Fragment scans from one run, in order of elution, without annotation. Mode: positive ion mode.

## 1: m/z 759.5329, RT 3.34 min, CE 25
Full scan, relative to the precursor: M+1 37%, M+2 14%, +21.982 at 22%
Big peaks, 25-100% | 184.0730 / 759.5380
Mid-size peaks, 5-25% | 185.0764
Small peaks, 0-5% | 86.0968 / 104.1074 / 124.9997 / 685.3992 / 700.3672 / 741.5423

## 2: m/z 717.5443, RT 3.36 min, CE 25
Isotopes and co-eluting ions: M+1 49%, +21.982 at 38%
Big peaks, 25-100% | 717.5433
Small peaks, 0-5% | 379.2631 / 405.2785 / 453.2988 / 479.3139

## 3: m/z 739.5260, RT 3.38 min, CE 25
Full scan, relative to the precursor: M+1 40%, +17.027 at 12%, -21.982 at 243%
Big peaks, 25-100% | 739.5262
Small peaks, 0-5% | 184.0731 / 184.8720 / 184.8933 / 301.2128 / 327.2258 / 401.2440 / 427.2602 / 435.2882 / 461.3036

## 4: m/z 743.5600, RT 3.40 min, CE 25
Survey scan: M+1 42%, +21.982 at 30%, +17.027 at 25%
Big peaks, 25-100% | 743.5599
Small peaks, 0-5% | 185.8804 / 185.9016 / 301.2294 / 405.2783 / 479.3134

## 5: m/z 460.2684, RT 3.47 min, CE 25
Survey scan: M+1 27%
Big peaks, 25-100% | 119.0855 / 135.0802
Mid-size peaks, 5-25% | 146.9811 / 281.1369 / 301.2150 / 415.2087 / 417.2333
Small peaks, 0-5% | 129.0550 / 133.0636 / 147.0649 / 208.1466 / 313.2713 / 314.2747

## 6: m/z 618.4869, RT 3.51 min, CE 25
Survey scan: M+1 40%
Big peaks, 25-100% | 102.1279
Mid-size peaks, 5-25% | 387.3033
Small peaks, 0-5% | 86.0786 / 146.9811 / 173.0208 / 250.2762 / 310.2740

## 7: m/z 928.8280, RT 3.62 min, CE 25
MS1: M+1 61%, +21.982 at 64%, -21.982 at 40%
Big peaks, 25-100% | 81.0701 / 83.0857 / 95.0858 / 140.8869 / 184.0738 / 246.9266 / 293.2080 / 303.9981 / 547.3509 / 600.4973 / 601.5134 / 629.5547 / 631.5720 / 672.4982 / 745.5061 / 827.8840 / 869.4668

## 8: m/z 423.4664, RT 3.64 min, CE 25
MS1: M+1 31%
Big peaks, 25-100% | 423.4662
Small peaks, 0-5% | 105.8626 / 105.8704 / 301.2237 / 312.0213 / 333.6545 / 341.7545 / 403.1238

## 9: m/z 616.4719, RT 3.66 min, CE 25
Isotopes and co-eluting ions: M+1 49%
Big peaks, 25-100% | 336.2888 / 413.3197 / 525.3691
Mid-size peaks, 5-25% | 119.0852 / 149.0742 / 228.2377 / 301.2326 / 549.1728

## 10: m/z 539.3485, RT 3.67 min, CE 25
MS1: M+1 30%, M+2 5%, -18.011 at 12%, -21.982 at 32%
Big peaks, 25-100% | 539.3474
Small peaks, 0-5% | 104.1072 / 134.8307 / 134.8438 / 184.0731 / 301.2171 / 409.2833 / 521.3353

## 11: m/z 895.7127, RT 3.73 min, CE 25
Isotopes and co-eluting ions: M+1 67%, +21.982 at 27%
Big peaks, 25-100% | 100.1169 / 184.0739 / 226.9692 / 226.9944 / 246.8526 / 301.2193 / 331.2675 / 542.2385 / 744.3686 / 810.6198

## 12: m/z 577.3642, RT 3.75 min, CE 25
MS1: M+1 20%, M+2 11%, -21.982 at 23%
Big peaks, 25-100% | 577.3625
Small peaks, 0-5% | 81.0700 / 83.0859 / 85.1013 / 95.0857 / 97.1010 / 109.1007 / 121.1015 / 123.1165 / 150.8408 / 197.2447 / 204.1573 / 270.8108 / 301.2419 / 447.3018

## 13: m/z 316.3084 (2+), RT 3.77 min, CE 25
Big peaks, 25-100% | 140.1432 / 492.4739 / 518.4901
Mid-size peaks, 5-25% | 316.3089 / 493.4767 / 519.4929
Small peaks, 0-5% | 84.0811 / 89.7339 / 227.0604 / 279.7643 / 280.2653 / 301.2283 / 321.9501 / 450.4271 / 463.8326 / 492.5371

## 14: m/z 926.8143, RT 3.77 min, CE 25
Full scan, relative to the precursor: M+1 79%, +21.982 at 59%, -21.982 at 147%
Big peaks, 25-100% | 81.0702 / 94.1295 / 109.1010 / 121.1011 / 184.0734 / 212.8085 / 427.4231 / 577.5160 / 605.5453 / 627.5303

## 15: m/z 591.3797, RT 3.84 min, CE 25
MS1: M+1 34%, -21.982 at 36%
Big peaks, 25-100% | 591.3785
Small peaks, 0-5% | 147.8375 / 147.8524 / 461.3170 / 573.3683

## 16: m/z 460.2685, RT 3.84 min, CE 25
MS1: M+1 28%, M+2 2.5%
Big peaks, 25-100% | 119.0855 / 135.0801
Mid-size peaks, 5-25% | 415.2068
Small peaks, 0-5% | 129.0542 / 147.0651 / 168.0440 / 281.1378 / 301.2117 / 301.2487 / 309.8214 / 311.6744 / 316.2739 / 425.3275

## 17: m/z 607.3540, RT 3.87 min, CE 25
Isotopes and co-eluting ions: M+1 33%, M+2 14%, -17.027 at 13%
Big peaks, 25-100% | 495.2650 / 607.3530
Mid-size peaks, 5-25% | 439.2013 / 551.3266
Small peaks, 0-5% | 250.7990 / 284.9983 / 301.2098 / 301.2442 / 326.9851 / 425.3715 / 564.3591

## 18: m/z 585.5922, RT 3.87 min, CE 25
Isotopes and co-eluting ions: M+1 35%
Big peaks, 25-100% | 585.5913
Mid-size peaks, 5-25% | 256.2619 / 284.2934 / 312.3256
Small peaks, 0-5% | 133.0858 / 208.1541 / 226.9796 / 300.2897 / 301.2282 / 328.3204 / 356.3517 / 567.5835 / 580.0929

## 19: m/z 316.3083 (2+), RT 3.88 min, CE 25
Big peaks, 25-100% | 140.1430 / 492.4737 / 518.4886
Mid-size peaks, 5-25% | 279.7635 / 316.3095 / 493.4769
Small peaks, 0-5% | 77.5815 / 84.0809 / 85.8588 / 123.1142 / 141.1468 / 227.7680 / 280.2644 / 301.2234 / 450.4258 / 519.4917

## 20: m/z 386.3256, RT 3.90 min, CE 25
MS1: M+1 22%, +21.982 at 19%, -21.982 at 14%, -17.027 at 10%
Big peaks, 25-100% | 102.0553 / 162.0757 / 274.2004 / 386.3253
Mid-size peaks, 5-25% | 214.1793 / 226.8476 / 228.1949 / 251.0682 / 281.0284 / 349.1035

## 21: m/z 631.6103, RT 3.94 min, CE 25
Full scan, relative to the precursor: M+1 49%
Big peaks, 25-100% | 631.6095
Mid-size peaks, 5-25% | 140.1432
Small peaks, 0-5% | 90.8708 / 110.9321 / 197.2057 / 234.2316 / 301.2119 / 518.4872 / 551.5450 / 570.9052

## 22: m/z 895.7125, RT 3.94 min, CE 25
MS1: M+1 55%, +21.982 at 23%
Big peaks, 25-100% | 895.7242
Mid-size peaks, 5-25% | 184.0729 / 233.7533 / 301.2360 / 699.7728 / 766.9161

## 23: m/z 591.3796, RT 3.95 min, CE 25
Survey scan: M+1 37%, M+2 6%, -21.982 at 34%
Big peaks, 25-100% | 591.3785
Small peaks, 0-5% | 147.8376 / 147.8523 / 461.3153 / 573.3693

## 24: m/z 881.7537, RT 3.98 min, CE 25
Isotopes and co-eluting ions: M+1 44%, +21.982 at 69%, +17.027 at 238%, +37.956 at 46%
Big peaks, 25-100% | 881.7534
Mid-size peaks, 5-25% | 599.4955
Small peaks, 0-5% | 97.9699 / 109.1013 / 109.9414 / 144.9043 / 184.0737 / 227.2627 / 301.2435 / 513.1793 / 570.9906 / 577.5207 / 597.4918 / 603.5364 / 625.2089 / 625.5172

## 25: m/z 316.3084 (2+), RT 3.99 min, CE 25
Big peaks, 25-100% | 140.1431 / 492.4738 / 518.4894
Mid-size peaks, 5-25% | 227.7686 / 279.7631 / 316.3104 / 493.4751 / 519.4871
Small peaks, 0-5% | 97.3795 / 99.1132 / 101.9569 / 135.1158 / 263.2379 / 301.2155 / 320.5855 / 588.2933

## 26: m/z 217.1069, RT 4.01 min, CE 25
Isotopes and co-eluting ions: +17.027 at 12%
Big peaks, 25-100% | 111.0440 / 155.0700 / 173.0805 / 217.1054
Mid-size peaks, 5-25% | 80.9479 / 83.0493 / 89.0598 / 101.0596 / 129.0540 / 199.0954
Small peaks, 0-5% | 90.9767 / 144.9013 / 161.1321

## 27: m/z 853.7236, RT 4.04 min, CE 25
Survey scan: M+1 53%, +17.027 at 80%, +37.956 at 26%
Big peaks, 25-100% | 853.7253
Mid-size peaks, 5-25% | 184.0730 / 301.2202 / 575.5031 / 597.4876 / 670.4724
Small peaks, 0-5% | 86.0968 / 94.8560 / 110.9355 / 252.2249 / 273.3082 / 302.3655 / 580.5377 / 794.4657

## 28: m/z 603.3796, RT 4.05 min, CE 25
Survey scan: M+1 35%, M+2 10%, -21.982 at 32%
Big peaks, 25-100% | 603.3776
Small peaks, 0-5% | 81.0703 / 95.0857 / 109.1012 / 111.1168 / 150.8397 / 150.8502 / 226.7588 / 226.7809 / 256.2607 / 257.2669 / 301.2369 / 321.8549 / 341.0336 / 379.4685 / 473.3163 / 585.3688

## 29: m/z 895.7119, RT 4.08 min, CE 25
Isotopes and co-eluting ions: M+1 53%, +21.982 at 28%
Big peaks, 25-100% | 95.0854 / 184.0730 / 227.0879 / 301.2261
Mid-size peaks, 5-25% | 85.8709 / 322.7868 / 549.4921 / 617.4938

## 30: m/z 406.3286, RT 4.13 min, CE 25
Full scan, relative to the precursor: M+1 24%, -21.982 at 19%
Big peaks, 25-100% | 360.3223 / 406.3283
Small peaks, 0-5% | 81.4010 / 90.0845 / 98.2706 / 135.5520

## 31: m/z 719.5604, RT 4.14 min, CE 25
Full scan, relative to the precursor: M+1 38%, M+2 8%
Big peaks, 25-100% | 719.5600
Small peaks, 0-5% | 79.9489 / 179.8810 / 179.9001 / 184.0731 / 379.2621 / 453.2987 / 463.3242 / 481.3307

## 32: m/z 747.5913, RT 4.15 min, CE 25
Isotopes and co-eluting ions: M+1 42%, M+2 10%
Big peaks, 25-100% | 747.5903
Small peaks, 0-5% | 83.0632 / 83.0695 / 186.8884 / 186.9099 / 407.2934 / 463.3188 / 481.3298

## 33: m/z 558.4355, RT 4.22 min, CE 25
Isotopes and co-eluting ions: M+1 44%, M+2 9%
Big peaks, 25-100% | 256.2627 / 558.4355
Small peaks, 0-5% | 88.0763 / 102.0917 / 104.1071 / 162.9556 / 301.2388 / 497.3010 / 499.2207 / 515.3094 / 540.4271

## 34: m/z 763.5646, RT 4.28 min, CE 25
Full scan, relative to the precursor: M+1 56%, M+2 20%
Big peaks, 25-100% | 763.5657
Mid-size peaks, 5-25% | 184.0739 / 301.2389
Small peaks, 0-5% | 338.6548 / 704.3959 / 745.5806

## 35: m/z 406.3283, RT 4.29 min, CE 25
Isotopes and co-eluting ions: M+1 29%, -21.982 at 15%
Big peaks, 25-100% | 360.3227 / 406.3280
Mid-size peaks, 5-25% | 301.2365 / 360.3741
Small peaks, 0-5% | 198.9513 / 277.7749

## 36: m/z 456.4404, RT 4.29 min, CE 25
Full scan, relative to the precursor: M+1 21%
Big peaks, 25-100% | 227.2000 / 256.2628 / 456.4386
Mid-size peaks, 5-25% | 85.0288 / 228.2316 / 255.2324
Small peaks, 0-5% | 114.1064 / 114.1140 / 144.1020 / 274.2732 / 276.9503 / 284.2926 / 301.2455 / 397.3311

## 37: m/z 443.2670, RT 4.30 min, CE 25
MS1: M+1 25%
Big peaks, 25-100% | 341.2352 / 359.2455
Mid-size peaks, 5-25% | 323.2246 / 364.2509 / 397.2617 / 443.2659
Small peaks, 0-5% | 85.0286 / 131.0014 / 149.0118 / 177.0071 / 301.2125 / 301.2487 / 367.2495 / 382.2624 / 383.2826 / 401.2937 / 415.2719 / 425.2550 / 438.2899

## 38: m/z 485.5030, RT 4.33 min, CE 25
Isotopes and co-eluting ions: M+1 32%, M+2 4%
Big peaks, 25-100% | 256.2627
Mid-size peaks, 5-25% | 485.5028

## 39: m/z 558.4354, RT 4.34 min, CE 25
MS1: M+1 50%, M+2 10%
Big peaks, 25-100% | 256.2626 / 558.4352
Small peaks, 0-5% | 102.0913 / 227.2812 / 378.7892 / 515.3110 / 540.4211

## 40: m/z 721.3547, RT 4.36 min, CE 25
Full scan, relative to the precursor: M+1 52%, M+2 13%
Big peaks, 25-100% | 721.3547
Small peaks, 0-5% | 184.0730 / 301.2341

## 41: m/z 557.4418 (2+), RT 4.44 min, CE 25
Big peaks, 25-100% | 378.2880 / 378.7894
Mid-size peaks, 5-25% | 245.1579 / 398.8010 / 415.2722
Small peaks, 0-5% | 85.1017 / 94.5682 / 112.0282 / 223.0479 / 245.6596 / 254.1636 / 265.6710 / 323.2243 / 341.2343 / 341.3048 / 399.3040

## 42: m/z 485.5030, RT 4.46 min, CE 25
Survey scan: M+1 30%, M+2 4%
Big peaks, 25-100% | 256.2627 / 485.5029
Mid-size peaks, 5-25% | 228.2317 / 284.2938

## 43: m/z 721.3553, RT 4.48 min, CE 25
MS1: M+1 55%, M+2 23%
Big peaks, 25-100% | 721.3544
Small peaks, 0-5% | 80.1483 / 180.3300

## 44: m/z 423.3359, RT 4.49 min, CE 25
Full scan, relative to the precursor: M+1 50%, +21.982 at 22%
Big peaks, 25-100% | 423.3358
Small peaks, 0-5% | 185.1067 / 301.2111 / 301.2444

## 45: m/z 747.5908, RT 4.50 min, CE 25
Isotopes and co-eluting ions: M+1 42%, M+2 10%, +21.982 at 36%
Big peaks, 25-100% | 747.5909
Small peaks, 0-5% | 83.0632 / 83.0694 / 186.8882 / 186.9098 / 407.2928 / 481.3300

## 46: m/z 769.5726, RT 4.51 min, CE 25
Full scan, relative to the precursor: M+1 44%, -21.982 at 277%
Big peaks, 25-100% | 769.5720
Small peaks, 0-5% | 329.2416 / 429.2760 / 463.3199 / 503.3120

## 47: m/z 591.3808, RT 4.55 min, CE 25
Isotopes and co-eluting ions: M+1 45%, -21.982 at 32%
Big peaks, 25-100% | 591.3793
Mid-size peaks, 5-25% | 532.2515
Small peaks, 0-5% | 104.1072 / 110.9396 / 146.9814 / 440.1874 / 461.3127 / 475.4072 / 522.9312 / 532.3383 / 573.3662

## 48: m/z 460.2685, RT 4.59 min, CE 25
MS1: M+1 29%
Big peaks, 25-100% | 119.0855
Mid-size peaks, 5-25% | 135.0802 / 415.2067
Small peaks, 0-5% | 110.9384 / 129.0546 / 147.0650 / 281.1375 / 301.2116 / 313.2728 / 425.3283

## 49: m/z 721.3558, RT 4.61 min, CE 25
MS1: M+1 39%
Big peaks, 25-100% | 721.3549
Small peaks, 0-5% | 89.8675 / 117.0470 / 158.1244 / 421.6577 / 457.2048

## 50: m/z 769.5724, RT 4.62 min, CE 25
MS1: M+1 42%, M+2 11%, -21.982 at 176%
Big peaks, 25-100% | 769.5721
Small peaks, 0-5% | 329.2418 / 429.2758 / 463.3196 / 503.3134

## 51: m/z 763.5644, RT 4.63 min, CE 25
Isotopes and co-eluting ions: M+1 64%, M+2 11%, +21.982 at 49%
Big peaks, 25-100% | 763.5681
Mid-size peaks, 5-25% | 184.0731 / 301.2368
Small peaks, 0-5% | 83.1161 / 399.9455

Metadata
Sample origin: Mus musculus
Acquired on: Thermo Q Exactive Plus Orbitrap
Genotype: wild type
Treatment: 24 h fasting then N-acetylcysteine
Method: positive mode, reversed phase C18
Material: liver
Time: 3 h NAC
Run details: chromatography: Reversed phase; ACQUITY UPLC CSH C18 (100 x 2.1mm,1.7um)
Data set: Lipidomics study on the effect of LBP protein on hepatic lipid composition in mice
